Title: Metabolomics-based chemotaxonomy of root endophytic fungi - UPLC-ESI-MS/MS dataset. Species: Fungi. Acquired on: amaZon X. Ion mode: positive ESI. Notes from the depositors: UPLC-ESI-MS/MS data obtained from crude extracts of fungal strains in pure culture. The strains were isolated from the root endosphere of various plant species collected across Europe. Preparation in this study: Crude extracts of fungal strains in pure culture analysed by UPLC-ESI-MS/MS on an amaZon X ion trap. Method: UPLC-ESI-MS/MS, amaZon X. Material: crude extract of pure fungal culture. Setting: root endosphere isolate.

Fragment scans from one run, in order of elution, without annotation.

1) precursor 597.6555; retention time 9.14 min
267.0791	100
211.0278	20
193.0222	16
553.2864	13
539.2172	12
523.1351	10
268.0853	10
554.2836	6
353.2092	6
524.3007	6
269.0295	5
467.2792	5
405.2077	4
403.1342	4
385.0766	3
366.1504	3
540.2000	3
541.3397	2
243.0846	2
578.9340	2
352.8550	2
480.1470	2
292.9595	2
235.0126	2
198.9292	2
347.0814	2

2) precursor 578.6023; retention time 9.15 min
542.1650	100
560.2264	96
320.1203	58
366.1655	43
561.1880	31
223.0500	30
543.2381	23
524.0546	13
367.1380	11
321.1542	11
559.2472	8
524.2640	7
234.0849	6
544.2841	6
335.1488	5
541.8120	5
348.0420	4
347.0679	4
434.1153	4
504.1900	4
331.1372	4
525.1720	4
435.1299	3
460.1386	3
333.1146	3
241.0271	3
375.0771	3
562.0241	3
298.8971	3
241.9795	3
177.0228	3
332.2156	3
469.2685	3
267.2266	3
330.1948	3
227.0298	2

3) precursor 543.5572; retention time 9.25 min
313.1594	100
507.2549	90
525.1958	85
295.1785	39
267.1705	33
508.2646	23
211.0979	20
526.1936	17
227.1380	17
177.0813	15
277.1709	15
253.1691	14
314.2017	12
199.1319	11
489.2205	11
268.1631	10
296.1861	10
225.1006	9
187.1481	9
213.0163	9
228.1409	6
183.0964	6
185.1412	5
197.1075	5
229.1656	5
221.0749	5
194.9024	5
506.4174	5
285.1184	4
209.1774	4
313.7684	4
239.1139	4
243.0583	4
191.0304	4
257.0618	4
463.3387	4

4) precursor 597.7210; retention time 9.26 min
267.0604	100
581.2030	31
525.1709	25
198.9657	24
553.2816	18
223.0297	16
563.0480	16
523.1921	15
511.1721	14
268.1064	13
527.0633	13
535.2223	12
580.9225	10
269.0826	10
366.1338	9
210.9841	9
385.9681	9
359.1401	8
405.3352	8
297.1164	7
539.3281	7
580.2539	7
353.1271	7
582.0228	6
469.1568	6
579.2855	6
213.0338	6
405.1310	6
369.0977	6
509.2041	6
497.1253	6
341.0032	6
512.1926	5
405.6603	5
387.1741	5
475.0976	5

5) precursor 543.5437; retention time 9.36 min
313.1663	100
489.2417	75
507.2307	66
525.2801	45
295.1625	39
267.1588	26
490.1834	24
314.2177	17
508.3053	14
227.1916	12
187.1273	11
211.0846	11
277.1356	10
239.1703	9
213.1018	9
253.1730	9
268.2110	7
177.0349	7
331.1811	7
526.0540	7
506.7368	7
296.2166	7
506.3765	7
526.2803	6
171.0976	6
507.9364	6
225.1305	6
161.1419	5
173.0843	5
285.1473	5
179.1365	5
228.1871	5
185.0980	5
230.9906	5
169.0851	5
197.0686	4

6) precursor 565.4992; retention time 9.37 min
235.0807	100
521.3462	88
353.1650	71
507.1965	39
522.2350	26
547.2561	21
495.1540	20
479.2641	18
491.2640	18
508.1952	15
334.9796	15
529.3282	13
523.2679	13
522.4419	13
509.2336	13
236.1079	13
443.2661	11
549.2538	10
249.0812	9
285.1298	9
480.1165	9
415.9907	8
397.0218	8
444.2404	7
191.1044	7
435.1897	7
395.1710	7
268.0682	7
481.1781	5
548.1945	5
354.1490	5
333.0133	5
447.1780	5
433.4907	4
239.2406	4
276.0217	4

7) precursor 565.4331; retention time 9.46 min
267.0834	100
319.1918	57
521.2186	39
235.0856	18
285.1010	15
301.1977	14
320.1780	13
268.0911	13
353.1589	11
509.2393	11
547.1537	10
507.1905	10
451.1664	8
211.0829	7
223.0899	7
495.2749	7
191.0599	6
522.1950	6
479.2559	5
545.1554	5
510.1980	5
477.2763	4
506.3271	4
489.2171	4
354.1848	4
529.2965	4
505.2801	4
523.1954	3
478.3905	3
193.0559	3
421.2646	3
317.1937	3
546.2501	3
508.2356	3
490.1796	2
528.1754	2

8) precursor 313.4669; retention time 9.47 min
267.1643	100
227.1696	59
295.1147	53
228.1853	36
253.1658	35
257.1110	20
211.0922	19
268.2251	18
213.1728	17
277.1959	16
225.1102	15
296.1765	14
199.1068	13
229.1382	12
197.1394	12
171.1728	12
231.1390	11
243.0654	10
173.1125	9
251.1183	9
205.0661	8
161.0911	7
187.1232	7
135.1193	7
203.0942	7
159.1308	7
133.0823	6
189.1371	6
239.0300	6
185.1375	5
217.1142	5
107.1381	5
226.1359	5
157.1339	5
215.1376	5
285.1119	5

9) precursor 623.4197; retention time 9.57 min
551.1653	100
423.2368	89
569.1620	77
495.1992	62
369.1429	49
605.2803	48
477.1868	39
552.1982	33
424.1788	26
443.0722	26
442.2969	24
380.1597	24
349.1061	20
604.0990	19
393.1167	19
383.1716	16
565.2822	16
604.3616	14
607.2442	14
537.2128	13
392.1338	12
478.2310	12
419.0676	11
606.3050	11
553.1343	11
441.1789	11
550.3069	11
547.2651	11
385.1237	10
573.3593	10
357.1469	10
535.1570	9
595.3030	9
588.2430	9
317.0771	9
410.1239	9

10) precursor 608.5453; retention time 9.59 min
580.3163	100
581.2888	21
467.3010	21
433.2382	7
468.1924	6
581.4301	5
494.2549	5
582.2722	5
495.2060	4
320.1771	3
565.1635	3
551.2196	3
376.1645	3
354.1982	3
460.2826	3
479.1990	2
564.2817	2
590.2007	2

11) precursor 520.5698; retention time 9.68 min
502.2962	100
503.2556	24
184.0247	19
504.2148	3

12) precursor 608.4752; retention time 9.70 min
580.2795	100
581.2714	31
591.3679	30
590.1485	24
467.3152	23
589.1210	19
395.3176	18
311.1819	16
312.1781	16
318.1530	16
592.1648	15
537.1127	15
453.1902	15
319.2281	15
574.2394	13
551.2504	12
576.1946	12
499.2246	12
590.4724	12
553.1505	11
545.2709	10
494.2770	9
468.2068	9
481.2660	9
570.8723	8
312.9913	8
435.1387	8
599.7012	8
582.2769	8
434.3307	8
368.3666	8
495.1480	8
575.2218	7
396.2853	7
442.9280	7
589.3882	7

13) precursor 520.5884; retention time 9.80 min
502.2860	100
503.2923	29
184.0000	24
448.3181	6
501.2668	5
504.2571	5
320.1534	3
246.0641	3

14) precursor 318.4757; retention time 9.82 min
300.2388	100
301.1183	96
282.3111	61
299.2241	37
298.2283	28
250.2095	22
164.0846	19
315.9979	15
109.1464	14
190.0218	13
283.2015	12
206.9906	11
289.1155	11
260.0219	10
253.2418	9
185.0535	9
189.0524	9
256.1782	9
271.0840	8
271.2776	7
195.0847	6
131.0219	4
175.0804	3
183.1469	2

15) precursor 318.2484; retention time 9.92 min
298.2003	100
300.2092	66
299.1151	58
273.1475	49
175.1465	35
282.1466	30
255.2165	28
129.1075	19
170.9908	18
252.1147	17
165.1776	17
161.1740	14
180.0221	14
220.0220	12
145.1110	11
205.1131	11
281.1082	8
301.1763	8
301.9239	7
104.9522	7
134.1111	4
281.2354	3

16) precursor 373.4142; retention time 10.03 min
355.1547	100
345.1977	47
177.1135	31
356.1446	26
165.0329	21
327.1631	14
191.1108	13
137.0913	12
346.1674	11
203.1275	10
221.1381	8
178.1329	5
179.0570	4
354.3636	4
162.9948	4
205.0217	3
231.0619	3
328.1359	3
285.2101	3
313.1486	3
121.1003	3
192.0492	2
222.0909	2
337.2321	2
348.3655	2
189.1506	2
257.0845	2

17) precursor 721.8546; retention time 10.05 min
391.1491	100
305.1502	25
392.1663	20
347.1449	18
677.3443	10
306.1431	4
393.1932	4
663.3255	3
348.0322	3
335.1903	3
635.2784	3
235.0134	3
678.3452	3
373.1139	3
702.3194	2

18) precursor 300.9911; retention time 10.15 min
264.1865	100
281.1609	53
245.0506	46
246.2405	30
282.2643	22
263.1971	16
166.0981	13
180.1500	10
247.2510	9
265.2199	9
125.1402	7
167.1082	7
154.1357	6
165.1458	6
176.1384	6
182.1313	6
156.1546	5
199.1362	5
245.9780	5
170.9662	4
181.2312	4
111.1515	4
222.2242	4
162.0417	4
192.9613	4
187.0359	3
160.9481	3
189.1485	3
219.2696	3
134.1141	3
194.1768	3
136.0845	3
239.2090	3
179.1019	2
211.9598	2
159.0533	2

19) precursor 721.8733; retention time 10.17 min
391.1913	100
393.2070	29
392.1677	26
335.1350	23
317.1908	16
298.1596	15
305.1353	14
702.3198	12
347.1566	12
319.1904	10
677.3349	10
703.3299	10
389.0805	6
701.4506	6
678.3292	6
679.3847	5
663.3271	5
705.2793	5
333.0968	5
635.2471	5
337.1734	5
704.4583	5
298.3391	4
652.8040	4
336.2020	4
348.2056	4
676.4155	4
507.2876	4
235.0482	4
664.3441	4
349.0917	4
687.2913	3
280.2448	3
593.2953	3
565.2372	3
505.1569	3

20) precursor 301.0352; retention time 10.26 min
281.2311	100
264.1935	80
246.1848	54
282.2092	30
180.1135	13
245.1807	12
244.9470	10
247.1800	10
265.2153	10
263.2610	9
283.2380	9
198.0806	8
176.1784	5
226.0233	5
223.0917	5
170.1382	5
153.9946	4
184.0488	4
182.0612	4
123.1579	4
166.1034	4
189.0539	4
171.1693	4
239.1652	4
110.1376	3
179.1480	3
158.1096	3
211.1373	3
197.1187	3
147.1005	3
135.1763	3
254.1293	3
200.0366	3
150.1539	3
193.8356	3
163.0618	3

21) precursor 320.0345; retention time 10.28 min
282.2735	100
194.0779	72
151.1155	68
300.2753	56
179.0219	48
303.1879	47
299.9625	47
271.0217	39
137.0217	36
246.2102	31
263.2104	29
316.1854	26
281.9925	26
289.1161	23
288.0168	23
221.0213	23
205.1159	22
231.9861	22
279.2092	21
265.2093	21
302.1180	21
226.1471	21
201.2038	19
299.2186	18
208.2162	17
132.9906	16
249.0217	14
189.0533	14
300.9778	13
243.1469	12
177.9595	11
317.2675	10

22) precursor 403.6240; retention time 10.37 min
375.1695	100
199.0239	74
385.1129	54
200.9724	21
210.9608	21
212.9766	20
281.0591	20
376.1377	19
377.1090	18
387.0640	18
386.1359	17
238.9810	16
217.1282	12
241.0091	11
149.1389	9
199.9762	9
267.0231	9
161.1083	7
205.1108	6
185.0954	6
171.0399	6
173.0315	5
191.0438	5
281.9021	5
138.1107	4
196.9719	3
347.1016	3
359.1201	3
283.0646	3
268.9540	3
331.1323	3
349.0357	3
146.9979	3
357.0451	3
121.0363	3
189.1644	3

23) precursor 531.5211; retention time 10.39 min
253.0684	100
319.1606	15
254.0604	12
513.2339	12
209.0417	11
301.1404	11
197.0573	11
473.2189	5
318.1292	5
512.3033	4
457.1859	3
302.1813	3
445.1679	3
446.2038	3
475.2577	3
445.3577	2
178.9986	2
514.2113	2
360.2723	2
357.2007	2
458.3945	2

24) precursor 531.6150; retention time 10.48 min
331.1344	100
332.1129	22
253.0534	13
319.2085	12
443.2471	11
305.1387	9
287.1236	8
513.1724	7
235.1436	4
457.2196	4
427.2639	4
472.3360	3
486.1324	3
254.1069	3
487.3513	3
243.0317	3
515.3198	3
393.0239	3
321.3241	3
351.0531	3
330.6809	2
520.2125	2
495.2868	2
259.1780	2
209.0846	2
471.2718	2
252.7253	2
438.1884	2
420.3476	2
473.3032	2

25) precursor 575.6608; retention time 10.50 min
375.1355	100
376.1317	26
349.0832	15
405.1590	15
558.0646	9
331.0822	8
455.4134	6
451.9379	5
517.4327	5
327.1990	5
278.3034	4
559.2179	4
295.0521	4
222.0087	4
387.2575	4
457.0219	4
461.1780	3
287.0320	3
551.0846	3
495.1191	3
487.4149	3
399.2718	3
534.2271	3
433.2720	3
556.2428	3
549.0216	3
369.0535	3
463.1696	2
455.2179	2
324.0217	2
557.5587	2
280.1152	2
204.0539	2
488.3292	2
557.1169	2
499.1172	2

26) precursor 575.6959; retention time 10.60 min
405.2012	100
558.3530	31
375.1197	31
557.2576	22
455.2164	20
548.5220	16
556.3507	15
559.2634	14
495.2656	13
529.1082	11
491.2075	10
455.4505	9
250.1558	9
514.2767	9
531.1905	9
319.1220	8
512.3066	8
559.7112	8
539.8054	8
565.2407	8
456.1151	7
487.3264	7
414.1172	7
251.1458	7
530.2356	7
190.9483	7
516.2285	7
546.2273	7
461.2549	7
481.2721	7
295.0095	6
547.2809	6
558.8085	6
540.6165	6
335.1354	6
293.9930	6

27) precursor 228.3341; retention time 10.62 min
102.1133	100
210.2437	34
130.0529	25
116.0833	19
144.0292	16
109.0791	14
190.9279	12
225.8658	11
108.9067	11
117.1469	10
171.0616	10
198.9594	8
131.0216	6
172.1468	6
112.9901	5
128.0839	4
210.8645	4
200.1140	3
164.9575	2

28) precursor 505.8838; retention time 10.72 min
349.0933	100
299.1161	64
350.1061	15
300.1374	10
351.0776	10
381.0943	8
192.9483	6
348.0180	5
229.0598	4
301.1566	4
243.0839	3
421.2247	3
228.0698	2
352.1473	2

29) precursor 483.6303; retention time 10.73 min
217.1253	100
353.0849	90
371.1604	77
251.1438	50
139.0943	29
277.1555	28
307.0566	27
218.2269	24
439.3059	16
240.9652	15
354.0652	13
372.1067	10
373.1967	10
335.0693	10
233.0557	10
465.2636	9
308.0654	9
467.0893	8
359.1141	7
327.0630	7
253.0816	7
291.2288	7
355.0986	6
422.2532	6
278.1418	6
354.2421	6
141.0036	6
165.0530	6
279.0461	5
227.2002	5
464.3078	5
258.8969	4
252.1221	4
435.1476	4
216.7899	4
247.1195	3

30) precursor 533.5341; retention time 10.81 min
253.0799	100
208.9096	16
447.2751	14
254.0642	13
197.0133	11
235.1052	9
475.1446	9
303.1454	8
515.2461	7
195.1205	6
489.3087	4
255.0681	4
516.3359	4
389.2094	4
430.2408	4
459.2480	4
448.1532	4
182.9757	3
499.1329	3
236.0749	3
443.2094	3
345.1968	3
514.9652	3
278.1599	3
153.0533	3
210.0465	3
477.4898	3
477.1558	2
442.3032	2
339.3030	2
414.2093	2
212.0525	2

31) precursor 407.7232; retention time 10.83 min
389.1136	100
391.1211	28
361.1371	24
390.1422	21
379.1299	19
381.2123	7
363.1392	7
212.9751	7
362.1532	6
211.0658	6
198.9786	6
121.1292	5
380.0750	4
200.9263	4
241.0629	3
185.1389	3
239.0493	3
279.0695	2
212.0220	2

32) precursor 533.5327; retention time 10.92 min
253.0253	100
515.3160	22
475.2631	17
514.3256	14
476.2668	12
516.4077	12
477.2268	12
183.0417	11
197.0251	11
254.0569	10
497.3082	10
531.3486	10
487.1224	9
517.3035	8
209.2092	8
235.0425	8
459.2866	7
488.1133	7
167.1541	6
509.8031	5
489.9722	5
255.1081	5
278.2577	5
195.0070	5
321.2607	5
460.2561	5
389.3614	5
160.9906	4
294.7407	4
478.1939	4
473.1848	4
196.0483	4
406.0055	4
446.3340	4
303.1855	3
320.1732	3

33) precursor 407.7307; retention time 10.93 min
389.1239	100
361.1703	29
379.1320	20
390.2062	15
177.1315	10
211.0146	8
391.1238	5
362.1063	5
267.0626	5
253.2205	5
244.0051	4
198.9361	4
254.1638	4
178.2016	4
155.1260	4
239.0081	3
163.1028	3
388.3403	3
389.8927	3
381.2411	3
189.0683	3
213.0073	3
231.1969	2
380.1407	2
171.0362	2

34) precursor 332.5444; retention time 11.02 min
240.2241	100
241.2119	15
313.2076	11
314.1257	4
267.1216	2

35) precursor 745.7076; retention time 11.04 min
465.1905	100
466.1522	19
409.1369	15
379.1327	14
421.1264	12
687.3771	11
391.1499	10
253.0629	10
517.3064	9
467.1643	7
688.3683	6
407.1234	6
689.4165	5
701.3840	4
237.1035	4
727.3870	3
335.0986	3
447.1461	3
392.0657	3
410.1366	3
422.1207	3
518.2957	2
659.3887	2

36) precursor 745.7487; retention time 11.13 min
465.1733	100
409.1739	30
466.1788	24
687.3152	18
727.3123	16
421.1591	14
391.1482	12
379.1283	9
253.1016	9
689.3586	8
407.1290	8
410.1851	8
517.3464	7
467.1336	7
726.9908	7
659.4020	6
671.3018	5
728.2567	5
380.1262	5
710.2687	5
688.3275	4
255.0335	4
335.1786	4
362.1186	4
365.1357	4
348.1131	4
709.0163	4
395.0926	3
725.4748	3
422.1889	3
701.3242	3
681.2471	3
702.3570	3
321.1058	3
691.2799	3
685.2958	3

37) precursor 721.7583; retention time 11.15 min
465.1771	100
521.2571	80
703.3220	19
466.1992	19
409.1938	18
421.1044	18
391.1456	18
702.1897	15
701.4431	14
645.4034	13
389.1526	11
335.1408	10
633.3788	10
663.2709	10
704.2812	9
379.0865	9
579.6016	9
702.4474	9
509.3040	8
507.1853	8
493.2535	8
579.1527	8
664.3284	8
439.0962	8
522.2892	7
403.1813	7
635.4106	7
647.2261	7
684.2561	7
227.1741	7
463.3027	6
523.2241	6
577.2773	6
666.3604	6
506.4185	6
441.1969	6

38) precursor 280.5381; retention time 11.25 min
263.1989	100
245.1871	78
264.1512	17
246.1646	13
149.1153	9
161.1150	8
135.1104	6
163.1652	6
179.1587	6
123.1214	6
175.1547	5
165.1035	5
109.1230	5
151.1588	5
189.1151	5
133.1239	4
147.1095	4
137.1676	4
119.1425	3
121.1138	3
224.2366	3
184.2385	3
156.1246	3
221.0238	3
207.1111	3
107.0584	2
198.2072	2
111.1331	2
167.1814	2
203.1419	2
170.1013	2
219.2404	2

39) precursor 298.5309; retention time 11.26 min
282.2102	100
268.3046	70
189.1905	29
200.2402	26
193.0818	18
263.2708	8

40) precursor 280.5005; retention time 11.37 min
245.1943	100
263.1868	98
246.2295	12
149.0845	10
175.1620	9
264.1893	9
165.2037	8
179.1600	8
189.1433	8
161.1793	8
109.1456	7
147.1558	7
151.1377	7
163.1516	6
121.1328	6
123.1635	5
203.1512	5
198.1454	4
262.2313	4
170.1303	4
133.0969	4
184.1714	3
142.1515	3
128.1615	3
137.1262	3
217.1429	3
156.1738	3
139.1587	2
167.1107	2
207.1809	2
193.1780	2
153.0855	2
221.1345	2
210.1884	2
182.1896	2
177.1949	2
